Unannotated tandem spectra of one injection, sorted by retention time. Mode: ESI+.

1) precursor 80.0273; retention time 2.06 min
over 50%: 80.025. 10 to 50%: 62.014 / 63.998 / 64.997 / 65.001. up to 10%: 53.039 / 62.010 / 62.990 / 63.018 / 63.022.

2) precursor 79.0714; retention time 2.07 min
over 50%: 63.998. 10 to 50%: 61.011. up to 10%: 62.019 / 62.990.

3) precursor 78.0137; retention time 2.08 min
over 50%: 62.990 / 63.998. 10 to 50%: 61.011 / 78.014. up to 10%: 62.019.

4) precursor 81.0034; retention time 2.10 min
over 50%: 65.994. 10 to 50%: 63.007. up to 10%: 64.014 / 64.986.

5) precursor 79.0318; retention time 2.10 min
over 50%: 63.998. 10 to 50%: 61.011. up to 10%: 62.019 / 62.990.

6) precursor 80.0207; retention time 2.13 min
over 50%: 80.025. 10 to 50%: 62.014 / 63.998 / 64.997 / 65.001 / 80.022. up to 10%: 53.039 / 62.010 / 62.990 / 63.018 / 63.022.

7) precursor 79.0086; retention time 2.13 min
over 50%: 63.998. 10 to 50%: 61.011. up to 10%: 62.019 / 62.990.

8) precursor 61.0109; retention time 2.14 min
over 50%: 61.011. 10 to 50%: 61.040 / 61.048. up to 10%: 61.084.

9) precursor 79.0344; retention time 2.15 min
over 50%: 63.998. 10 to 50%: 61.011. up to 10%: 62.019 / 62.990.

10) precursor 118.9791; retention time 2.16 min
over 50%: 91.054. up to 10%: 56.942 / 72.937 / 79.054 / 90.948 / 104.964 / 105.004 / 117.070.

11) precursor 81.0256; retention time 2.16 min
over 50%: 65.994. 10 to 50%: 63.007. up to 10%: 64.014 / 64.986.

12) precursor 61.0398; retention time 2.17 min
over 50%: 61.011 / 61.048. 10 to 50%: 61.040. up to 10%: 61.042 / 61.084.

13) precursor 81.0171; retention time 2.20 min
over 50%: 65.994 / 81.017. 10 to 50%: 63.007. up to 10%: 64.014 / 64.986.

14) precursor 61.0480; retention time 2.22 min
over 50%: 61.011 / 61.048. 10 to 50%: 61.040 / 61.042. up to 10%: 61.084.

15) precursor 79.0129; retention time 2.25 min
over 50%: 63.998. 10 to 50%: 61.011. up to 10%: 62.019 / 62.990.

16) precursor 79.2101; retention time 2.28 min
over 50%: 63.998. 10 to 50%: 61.011. up to 10%: 62.019 / 62.990.

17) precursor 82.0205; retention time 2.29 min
over 50%: 82.021. 10 to 50%: 64.010 / 65.994 / 66.997. up to 10%: 55.055 / 62.014 / 63.007 / 64.986 / 65.018 / 67.042 / 80.058.

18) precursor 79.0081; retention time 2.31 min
over 50%: 63.998. 10 to 50%: 61.011. up to 10%: 62.019 / 62.990.

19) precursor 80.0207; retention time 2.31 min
over 50%: 80.025. 10 to 50%: 62.014 / 63.998 / 64.997 / 65.001 / 80.022. up to 10%: 53.039 / 62.010 / 62.990 / 63.018 / 63.022.

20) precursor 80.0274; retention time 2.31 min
over 50%: 80.025. 10 to 50%: 62.014 / 63.998 / 64.997 / 65.001. up to 10%: 53.039 / 62.010 / 62.990 / 63.018 / 63.022.

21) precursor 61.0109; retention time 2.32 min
over 50%: 61.011. 10 to 50%: 61.040 / 61.048. up to 10%: 61.042 / 61.084.

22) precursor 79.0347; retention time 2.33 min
over 50%: 63.998. 10 to 50%: 61.011. up to 10%: 62.019 / 62.990.

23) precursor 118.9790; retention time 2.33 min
over 50%: 91.054. 10 to 50%: 104.964. up to 10%: 56.942 / 72.937 / 73.084 / 79.054 / 90.948 / 96.045 / 102.948 / 105.003 / 108.958 / 117.070.

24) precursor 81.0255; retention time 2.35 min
over 50%: 65.994. 10 to 50%: 63.007. up to 10%: 64.014 / 64.986.

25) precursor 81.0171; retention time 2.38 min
over 50%: 65.994 / 81.017. 10 to 50%: 63.007. up to 10%: 64.014 / 64.986.

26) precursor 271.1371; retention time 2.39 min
over 50%: 139.073. 10 to 50%: 73.040 / 127.073. up to 10%: 97.029 / 102.066 / 116.046 / 145.072 / 253.158.

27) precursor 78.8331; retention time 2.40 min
over 50%: 63.998. 10 to 50%: 61.011. up to 10%: 62.019 / 62.990.

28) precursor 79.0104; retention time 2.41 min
over 50%: 63.998. 10 to 50%: 61.011. up to 10%: 62.019 / 62.990.

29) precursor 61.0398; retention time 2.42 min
over 50%: 61.011. 10 to 50%: 61.040 / 61.048. up to 10%: 61.042 / 61.065 / 61.084.

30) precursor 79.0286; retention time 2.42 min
over 50%: 63.998. 10 to 50%: 61.011. up to 10%: 62.019 / 62.990.

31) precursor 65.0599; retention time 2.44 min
over 50%: 55.074 / 61.292.

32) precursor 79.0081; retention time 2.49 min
over 50%: 63.998. 10 to 50%: 61.011. up to 10%: 62.019 / 62.990.

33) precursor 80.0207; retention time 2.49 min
over 50%: 80.025. 10 to 50%: 62.014 / 63.998 / 64.997 / 65.001 / 80.021. up to 10%: 53.039 / 62.010 / 62.990 / 63.018 / 63.022.

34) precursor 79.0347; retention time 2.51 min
over 50%: 63.998. 10 to 50%: 61.011. up to 10%: 62.019 / 62.990.

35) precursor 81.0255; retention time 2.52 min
over 50%: 65.994. 10 to 50%: 63.007. up to 10%: 64.014 / 64.986.

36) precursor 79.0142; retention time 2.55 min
over 50%: 63.998. 10 to 50%: 61.011. up to 10%: 62.019 / 62.990.

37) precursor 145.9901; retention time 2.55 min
over 50%: 86.097. up to 10%: 58.066 / 118.065.

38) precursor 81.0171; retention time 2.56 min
over 50%: 65.994 / 81.017. 10 to 50%: 63.007. up to 10%: 64.014 / 64.986.

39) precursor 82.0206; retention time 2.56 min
over 50%: 82.021. 10 to 50%: 64.010 / 65.994 / 66.997. up to 10%: 62.014 / 64.986 / 65.018 / 67.042 / 80.058.

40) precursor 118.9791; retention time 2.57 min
over 50%: 91.054. up to 10%: 60.045 / 79.054 / 87.100 / 90.948 / 104.964 / 117.070.

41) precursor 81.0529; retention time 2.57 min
over 50%: 65.994. 10 to 50%: 63.007. up to 10%: 64.014 / 64.986 / 81.053.

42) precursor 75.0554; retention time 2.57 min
over 50%: 58.029 / 75.055. 10 to 50%: 57.045 / 57.053. up to 10%: 56.965 / 58.037 / 58.053.

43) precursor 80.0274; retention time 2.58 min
over 50%: 80.025. 10 to 50%: 62.014 / 63.998 / 64.997 / 65.001. up to 10%: 53.039 / 62.010 / 62.990 / 63.018 / 63.022.

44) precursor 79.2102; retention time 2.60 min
over 50%: 63.998. 10 to 50%: 61.011. up to 10%: 62.019 / 62.990.

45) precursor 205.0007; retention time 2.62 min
over 50%: 144.998 / 190.986. 10 to 50%: 61.011 / 130.982 / 176.970 / 205.001. up to 10%: 116.966 / 159.014 / 162.954.

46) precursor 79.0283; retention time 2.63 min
over 50%: 63.998. 10 to 50%: 61.011. up to 10%: 62.019 / 62.990.

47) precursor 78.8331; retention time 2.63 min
over 50%: 63.998. 10 to 50%: 61.011. up to 10%: 62.019 / 62.990.

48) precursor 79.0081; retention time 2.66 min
over 50%: 63.998. 10 to 50%: 61.011. up to 10%: 62.019 / 62.990.

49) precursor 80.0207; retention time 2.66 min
over 50%: 80.025. 10 to 50%: 62.014 / 63.998 / 64.998 / 65.001 / 80.022. up to 10%: 53.039 / 62.010 / 62.990 / 63.018 / 63.022.

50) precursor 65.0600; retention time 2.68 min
over 50%: 50.670 / 57.016 / 58.757 / 61.400.

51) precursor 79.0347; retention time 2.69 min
over 50%: 63.998. 10 to 50%: 61.011. up to 10%: 62.019 / 62.990.

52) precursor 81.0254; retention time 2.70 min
over 50%: 65.994. 10 to 50%: 63.007. up to 10%: 64.014 / 64.986.

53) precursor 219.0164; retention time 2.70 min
over 50%: 159.013. 10 to 50%: 144.998 / 219.017. up to 10%: 61.011 / 88.076 / 114.092 / 116.966 / 130.982 / 132.102 / 173.029 / 176.970 / 205.001.

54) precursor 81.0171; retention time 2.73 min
over 50%: 65.994 / 81.017. 10 to 50%: 63.007. up to 10%: 64.014 / 64.986.

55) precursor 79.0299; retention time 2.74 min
over 50%: 63.998. 10 to 50%: 61.011. up to 10%: 62.019 / 62.990.

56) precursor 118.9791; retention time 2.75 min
over 50%: 91.054. up to 10%: 56.943 / 72.937 / 79.054 / 90.948 / 104.964 / 117.070.

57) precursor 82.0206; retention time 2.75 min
over 50%: 82.021. 10 to 50%: 64.010 / 65.994 / 66.997. up to 10%: 62.014 / 64.986 / 65.018 / 80.058.

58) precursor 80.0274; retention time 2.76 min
over 50%: 80.024. 10 to 50%: 62.014 / 63.998 / 64.997 / 65.001. up to 10%: 53.039 / 62.010 / 62.990 / 63.018 / 63.022.

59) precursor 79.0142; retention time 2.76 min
over 50%: 63.998. 10 to 50%: 61.011. up to 10%: 62.019 / 62.990.

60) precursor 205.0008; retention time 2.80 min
over 50%: 144.998 / 190.986. 10 to 50%: 61.011 / 130.982 / 176.970 / 205.001. up to 10%: 116.966 / 159.013 / 160.975 / 162.954.

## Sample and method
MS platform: Q Exactive HF
Study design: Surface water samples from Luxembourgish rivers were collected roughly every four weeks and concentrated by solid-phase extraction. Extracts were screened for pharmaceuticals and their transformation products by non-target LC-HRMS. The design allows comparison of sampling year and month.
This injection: extract: solid-phase extraction (HLB disk), acetonitrile/water 10:90; material: river surface water; method: LC-HRMS Q Exactive HF, positive mode; setting: river, Luxembourg monitoring
Project: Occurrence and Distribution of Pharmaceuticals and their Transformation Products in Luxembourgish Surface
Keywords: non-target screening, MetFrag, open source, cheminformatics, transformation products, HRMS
